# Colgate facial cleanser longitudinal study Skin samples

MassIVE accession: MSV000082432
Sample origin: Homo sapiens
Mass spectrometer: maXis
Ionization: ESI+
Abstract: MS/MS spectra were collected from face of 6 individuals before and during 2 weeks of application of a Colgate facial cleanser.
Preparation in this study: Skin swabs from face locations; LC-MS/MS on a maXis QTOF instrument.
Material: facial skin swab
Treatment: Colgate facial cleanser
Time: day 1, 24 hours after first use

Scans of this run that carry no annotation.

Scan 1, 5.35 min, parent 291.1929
strong (>30%): 291.1925
medium (5-30%): 97.0993 235.1218 211.1420 233.0895 121.9541 271.1722 231.1520 273.2218 247.1408 243.1661 184.1779 203.1326 259.1544 233.1553 257.1548 194.1956 254.2437 289.1501 191.0974

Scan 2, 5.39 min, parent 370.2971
strong (>30%): 280.2617 111.0776 304.2297 215.1843 307.2359 93.0669 268.2814 172.1304 157.1020 281.2708 132.0689 184.1313 300.1460 193.1237 175.0358 198.0926 259.0601 264.2285 117.0554 329.1887 110.0672 205.1583

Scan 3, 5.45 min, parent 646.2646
strong (>30%): 149.0597 315.1235 337.1034
medium (5-30%): 332.1512 316.1271 150.0637
weak (<5%): 105.0342

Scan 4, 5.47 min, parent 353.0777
strong (>30%): 353.0743 219.1697
medium (5-30%): 207.1816 109.0678 185.0301 153.0878 217.1208 95.0848 310.1673 259.2122 331.2061 261.2198 313.1795 351.1181 187.0950 351.2150 255.2803 331.1568 317.2184 160.1105 177.1221 173.1268

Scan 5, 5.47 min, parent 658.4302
strong (>30%): 344.3244 337.1018 300.2850 339.1078 225.1394 345.3226
medium (5-30%): 317.2732 338.1083 619.3619 469.1768 202.0853 205.1203 207.0962 147.0775 163.0391 223.1435 117.0912 217.1644 313.2176 349.2034 381.1231 281.1452

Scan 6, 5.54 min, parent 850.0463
strong (>30%): 807.9961
medium (5-30%): 850.0416 675.9880 808.9933 847.5078 269.0841 307.1698 543.9496 848.4670 357.1528 583.9807 513.1984 563.9653 245.9461 319.9284 611.4209
weak (<5%): 282.2791 371.9631 293.9283 471.9566 580.2866 846.4964

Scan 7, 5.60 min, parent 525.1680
strong (>30%): 525.1705 143.1030
medium (5-30%): 165.1261 522.2529 523.2856 189.1332 119.0831 345.2118 507.3912 83.0522 378.2035 149.0929 505.2628 225.1064 183.0050 267.1571 295.1487 153.1256 392.2022 113.0205 142.0373 343.2131

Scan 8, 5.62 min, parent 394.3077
strong (>30%): 394.3019 110.0719 156.0741
medium (5-30%): 199.1668 392.2369 127.1114 279.2365 311.1587 149.0901 139.0547 238.1044 359.2565 221.1509 392.1456 234.1447 123.0377 297.2613 357.2321 360.2197 177.0840 377.2691 147.0781

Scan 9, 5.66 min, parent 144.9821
strong (>30%): 121.9657 144.9850 101.0619
medium (5-30%): 122.9659 130.0779 103.9549

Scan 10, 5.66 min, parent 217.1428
strong (>30%): 172.1072 171.1431 135.0819 189.1225 188.1372 170.1226

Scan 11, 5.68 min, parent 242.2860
strong (>30%): 151.1114 225.1507 137.0938 223.2112 107.0855
medium (5-30%): 223.1618 99.0413

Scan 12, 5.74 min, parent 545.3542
strong (>30%): 545.3531 272.2216
medium (5-30%): 273.2247 543.3019 147.1223 287.1645 429.2582 249.1467 319.2083 177.1213 385.2408 123.0843 449.2705 294.1989 249.0189 125.0533 165.1328 173.1333 326.1496 251.1389 543.3455 97.1048

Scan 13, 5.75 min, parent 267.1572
strong (>30%): 267.1541
medium (5-30%): 249.2241 251.1985 111.1159 115.1196 207.2079 249.1483 165.1582 159.1063 221.0692 231.1042 107.0858 222.1519 208.2074 119.0815 135.1086 207.1759 171.1125 141.0916

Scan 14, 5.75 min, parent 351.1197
strong (>30%): 351.1159
medium (5-30%): 349.2308 83.0517 231.1465 239.1620 217.1423 163.1525 237.1854 240.2436 137.1329 293.1917 113.1361 292.1927 257.1807 349.1986 119.0850 331.1609 330.2418 233.1142 294.1925 316.1979 279.1219

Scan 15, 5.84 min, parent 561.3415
strong (>30%): 559.3204 175.1137 405.2590 293.2090 279.1699 528.3286 247.1710 292.1749 558.3374 399.2466 419.2537 509.3022 165.1252 207.1684 99.1186 217.1728 349.2069 443.3552 533.3259 209.1632 335.2000 543.3847

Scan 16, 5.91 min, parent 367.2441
strong (>30%): 367.2467
medium (5-30%): 365.2309 365.1398 149.0938
weak (<5%): 268.1005 348.2503 235.2076 335.2363 347.2542 119.0856 339.2010 236.2344 271.2177 365.1788 345.2285 321.2432 365.3382 193.1641 253.0112 349.2780 319.1939 351.3025

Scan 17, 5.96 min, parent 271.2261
strong (>30%): 271.2296
medium (5-30%): 111.1123 253.2183 109.1042 235.2077 109.0626 137.1317 191.0757 217.1867 169.1049 184.1395 216.1824 133.0981 225.2220 163.0715 219.2102 125.0947
weak (<5%): 255.2261

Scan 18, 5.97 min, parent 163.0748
strong (>30%): 163.0733
medium (5-30%): 105.0342

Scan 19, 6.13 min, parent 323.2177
strong (>30%): 227.1376 291.1984 221.1516 185.1178 191.1786 107.0853 181.1173 109.1050 121.0677 145.1041 163.0782 305.1952 277.2310 303.1773 139.1098 269.1842 189.1650 273.1805 321.2308 224.1654 121.0986 171.1127

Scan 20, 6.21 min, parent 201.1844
strong (>30%): 201.1879
medium (5-30%): 156.1116 95.0900 181.1545

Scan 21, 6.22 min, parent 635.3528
strong (>30%): 633.4131 365.1411 366.1483 223.1362 556.4466 633.3821 307.1526 539.4354 475.3369 349.2330 169.0839 338.1262 323.0230 155.1057 267.1813 89.0600 416.2845 219.0950 557.4485 175.0720 135.0790 167.1056

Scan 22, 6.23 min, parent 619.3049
strong (>30%): 619.3093
medium (5-30%): 499.3593 539.4117
weak (<5%): 321.2368 617.3613 540.4135 133.0819 177.1153 500.3624 265.1625 309.1313 501.3708 371.2278 239.0904 349.2310 320.2252 125.1016 515.3609 180.0991 85.0661 323.2207 169.0899

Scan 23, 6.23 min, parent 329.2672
strong (>30%): 117.0551 329.2635
medium (5-30%): 187.1325 189.1037 155.1410 195.1313 219.2086 310.2996 156.1035 185.1613 271.2396 149.1306 175.1441 100.9471 171.1411 175.1272 173.1173 197.0961 327.2684 226.2379 278.2180 295.2248

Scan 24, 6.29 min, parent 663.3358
strong (>30%): 663.3385 661.4433 393.2607 223.1320
medium (5-30%): 543.3848 133.0867 583.4424 391.2437 205.1186 335.2580 313.2729 392.2508 375.1883 155.1006 645.4186 95.0527 660.3909 661.3312 139.0813 337.1001 177.1129 278.2162

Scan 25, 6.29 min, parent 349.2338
strong (>30%): 349.2336
medium (5-30%): 217.1971 178.1740 191.1810 324.1380 137.1330 149.0606 347.2218 312.2749 187.1503 209.1560 313.2377 347.1577 235.1985 315.1902 217.1550 173.0882
weak (<5%): 141.1686 131.0714 312.3592

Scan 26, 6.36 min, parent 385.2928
strong (>30%): 385.2915
medium (5-30%): 383.2570 142.8700 165.0939 383.2125 257.1852 165.1197 307.2759 350.3788 211.1130
weak (<5%): 325.2831 349.2699 362.2227 217.1959 360.2204 271.2247 348.2589 295.1484 341.2071 338.2079 326.2292 365.2535

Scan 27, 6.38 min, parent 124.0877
strong (>30%): 124.0861
medium (5-30%): 121.1027

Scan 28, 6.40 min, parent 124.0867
strong (>30%): 124.0883
medium (5-30%): 124.0324 123.9651
weak (<5%): 124.3467

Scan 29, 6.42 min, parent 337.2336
strong (>30%): 337.2330
medium (5-30%): 270.1955 279.2553 232.1468 275.2002 149.0926 319.1924 129.0539 291.2033
weak (<5%): 335.2591 292.2004 335.2100 299.2078

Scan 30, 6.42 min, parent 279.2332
strong (>30%): 279.2368 220.0605 243.2109 93.0703 167.1057 96.0879 176.1484 237.1557
medium (5-30%): 159.1260 147.1149 151.0357 110.1085 249.1938 157.1194 149.0208 177.1263 153.0882 233.1970 195.1395 277.2082 237.1102 244.2126

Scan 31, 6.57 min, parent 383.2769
strong (>30%): 383.2739
medium (5-30%): 325.2380 339.2447 381.2232 321.2374 339.2159 249.1874 381.2612 202.0278 321.2892 155.1008 173.1301 253.1347 344.2162 136.1223 274.2242 247.1372 265.2569 106.0874 296.2596 381.1328 381.2972

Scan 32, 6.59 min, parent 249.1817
strong (>30%): 249.1781 189.1655
medium (5-30%): 155.1017 245.1128 93.0659

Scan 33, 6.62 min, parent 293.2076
strong (>30%): 293.2089
medium (5-30%): 291.2758 179.1379
weak (<5%): 233.2376 244.2192 259.2036 127.0726 99.0804 241.1598 277.2135 239.1363 291.1907 207.1691 222.1072 243.2111

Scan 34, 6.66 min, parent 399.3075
strong (>30%): 399.3036
weak (<5%): 379.3320 130.0485 397.2609 130.0844 163.1167 180.1478 311.2130 342.2687 174.0777 235.2112 277.2088 303.2954 379.1919 397.2891 181.0836 339.3367 397.1291 344.2563 335.3053 353.2306 287.0851

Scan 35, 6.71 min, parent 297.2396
strong (>30%): 297.2377
medium (5-30%): 218.1902 281.2404 233.2242 183.1668 205.1207 139.1108 219.2207 104.9076 191.1744 263.2119 257.2456 93.0704 249.1864 295.2299 239.2344 277.2180 263.2431 95.0866
weak (<5%): 281.1708 262.1586 232.1499

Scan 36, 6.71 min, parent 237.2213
strong (>30%): 237.2187
medium (5-30%): 219.2086 95.0844 153.1374 155.1416 115.1097 191.0678 137.1317 93.0702
weak (<5%): 135.1144 220.2086 216.1861 127.1053

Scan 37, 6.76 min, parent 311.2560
strong (>30%): 311.2535
medium (5-30%): 309.1997 235.2045 309.1673 292.1970 309.2392 277.1169 141.1295 121.1003 275.2543 180.1892 271.2550 293.1964 251.2397 135.1182 191.1742
weak (<5%): 107.0824 97.1006 165.1229 167.1499 197.1460 194.1597

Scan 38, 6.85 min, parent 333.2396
strong (>30%): 89.0630 149.0607 151.0983 299.2522 331.1545 155.0816 248.1167 141.0912 238.1664 308.1510 241.1548 290.2059 331.1890 271.1752 296.2212 316.1155 249.1859 240.2616

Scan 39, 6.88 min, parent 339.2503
strong (>30%): 339.2492
medium (5-30%): 337.1038 293.2094
weak (<5%): 323.2553 109.0303 207.0205 283.1505 141.0778 291.1899 305.2578 181.1610 228.1269 249.2190 217.0702 264.2388 313.2711 261.2221 277.2050 333.8147 337.2652 275.1992 165.0868

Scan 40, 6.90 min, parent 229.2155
strong (>30%): 229.2138
medium (5-30%): 137.1324 97.0689 115.0713 99.0104 85.1021 153.0873 101.0606 121.1016
weak (<5%): 112.1146 83.0440 211.1610

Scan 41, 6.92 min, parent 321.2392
strong (>30%): 321.2368 319.2230
medium (5-30%): 291.1934 233.1276 133.1064
weak (<5%): 231.1707 305.2593 269.2213 303.2358 319.1509 89.0579 305.2145 306.2679 303.1878 285.1764

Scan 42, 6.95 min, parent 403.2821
strong (>30%): 403.2773
medium (5-30%): 401.2653 95.0833 320.2270 171.0983 321.2271 401.0750 133.0551 225.1523 366.1706 180.1487 295.2497 171.1306 401.3114
weak (<5%): 177.1526 319.2169 159.1191 361.2335 365.0119 257.2158

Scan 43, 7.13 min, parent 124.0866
strong (>30%): 124.0870
medium (5-30%): 123.9682 124.0512 123.1204

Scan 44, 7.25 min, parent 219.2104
strong (>30%): 219.2078
medium (5-30%): 176.1027 122.1086 121.1013 135.1251 107.0815 165.0870 93.0746 136.1156 137.1295
weak (<5%): 164.1481

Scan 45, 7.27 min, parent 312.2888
strong (>30%): 312.2856
medium (5-30%): 279.2345 280.2386 95.0820 263.2324 121.1015 180.1842 97.0607 215.0278 131.0844 268.3069 265.1540 266.2195 293.2003 239.2356 207.2100 295.2693 224.1736 96.0903 135.1193 75.0652 209.0355

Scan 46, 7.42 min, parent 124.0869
strong (>30%): 124.0874
medium (5-30%): 123.9646
weak (<5%): 124.1270 123.1172 124.0491

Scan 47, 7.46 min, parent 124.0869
strong (>30%): 124.0870
medium (5-30%): 115.9643

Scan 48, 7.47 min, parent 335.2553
strong (>30%): 335.2545
weak (<5%): 333.2404 151.1160 157.1216 275.2003 173.1366 223.1516 189.1268 309.2260 177.1608 333.1725 239.1517 291.1978 166.0302 222.1245

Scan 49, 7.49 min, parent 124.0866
strong (>30%): 124.0858
weak (<5%): 121.9666

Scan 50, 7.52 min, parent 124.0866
strong (>30%): 124.0867
medium (5-30%): 123.9622 123.1173

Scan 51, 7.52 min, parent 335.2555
strong (>30%): 335.2542
medium (5-30%): 333.3170 333.2923 105.0705 123.1146 287.2464
weak (<5%): 333.2034 150.1394 239.2436 305.2434 319.2468 193.1505 327.1991 333.2421 173.0967 333.1688 161.1324

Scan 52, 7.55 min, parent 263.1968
strong (>30%): 263.1993
medium (5-30%): 245.2246 107.0715 119.0858 179.1853 93.0722 261.1069

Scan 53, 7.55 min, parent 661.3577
strong (>30%): 661.3557
medium (5-30%): 335.2512 337.1116 659.4169 349.2797 347.2509 542.4147 541.3904
weak (<5%): 612.4254 192.1235 181.0888 338.1152 404.2983 581.4719 229.1170 401.3020 465.2953 317.1603 640.4467 245.2216 295.1033 336.2591

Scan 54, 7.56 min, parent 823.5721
strong (>30%): 823.5721
medium (5-30%): 391.2144 343.3381 453.3212 280.2625 234.9885 822.0066 97.1036 198.1501 577.9904 225.1315 572.3580 365.1422
weak (<5%): 143.1005 285.1626 821.5249 335.2562 496.3741 405.2482 361.1829 311.2137 392.2789

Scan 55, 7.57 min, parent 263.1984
strong (>30%): 263.2007
medium (5-30%): 245.2267 147.1197 219.1895 248.3019 115.1084 247.2248

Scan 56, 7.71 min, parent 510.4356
strong (>30%): 493.4041 510.4305 494.4162
medium (5-30%): 283.1807 449.3721 89.0581 449.3380 133.0847 177.1113 155.1728 191.1813 191.1119 183.1062 495.4100 260.1082 189.1659 450.3626 299.2625 159.1371 161.0949 508.5452 225.1083

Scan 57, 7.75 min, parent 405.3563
strong (>30%): 405.3529 195.1237 133.0848
medium (5-30%): 225.0101 90.0609 403.2808 157.0685 403.3520 177.0572 203.0206 360.3239 345.1648 357.2834 329.1582 378.3436 403.2071 363.2823 245.1130 322.2535 151.0927 196.1336 301.2442

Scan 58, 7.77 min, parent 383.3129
strong (>30%): 383.3093
medium (5-30%): 381.2968 338.3382 365.3012
weak (<5%): 139.1447 203.1643 169.1509 223.2004 201.0642 163.1419 209.1856 352.2866 109.0995 173.0388 191.1760 160.1052 189.0108 366.2995 81.0713 321.3085 294.1043 235.1526

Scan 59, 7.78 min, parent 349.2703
strong (>30%): 349.2665
medium (5-30%): 305.2443 347.1852 175.1527 347.2549
weak (<5%): 93.0669 193.1614 306.2583 307.1822 221.1079 315.2085 243.1758 309.0779 329.1520 347.2324 204.1722 302.1800 187.1449 310.0850 347.6739 169.1193

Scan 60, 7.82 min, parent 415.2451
strong (>30%): 415.2434
medium (5-30%): 159.0974 398.3204 131.9588 283.1146 147.9795 144.0801 229.0723 109.0962 297.2437 156.1338 188.0191 261.2629 313.1487 379.3409 381.3267 373.2253 107.0812 395.3282 413.2939
weak (<5%): 175.9697 97.0614

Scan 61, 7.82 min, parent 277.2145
strong (>30%): 179.0885 201.0794 217.1364 173.1306

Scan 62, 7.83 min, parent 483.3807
strong (>30%): 483.3753 481.3572
medium (5-30%): 465.3724 125.0985 441.1387 92.0637 165.1287 140.0729 171.1358 189.0882 307.1368
weak (<5%): 275.2008 311.2637 443.2674 337.0963 239.2227 331.1877 284.1758 170.1136 299.2816 381.1859 480.3868

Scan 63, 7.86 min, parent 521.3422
strong (>30%): 521.3450
medium (5-30%): 441.3574 239.1282 95.0506 519.3551 443.3578
weak (<5%): 133.0828 193.0879 247.1714 223.1194 167.1095 481.3566 137.1284 235.0938 253.1346 277.2082 381.3119 140.0612 365.2734 175.0308 507.4293 221.1111
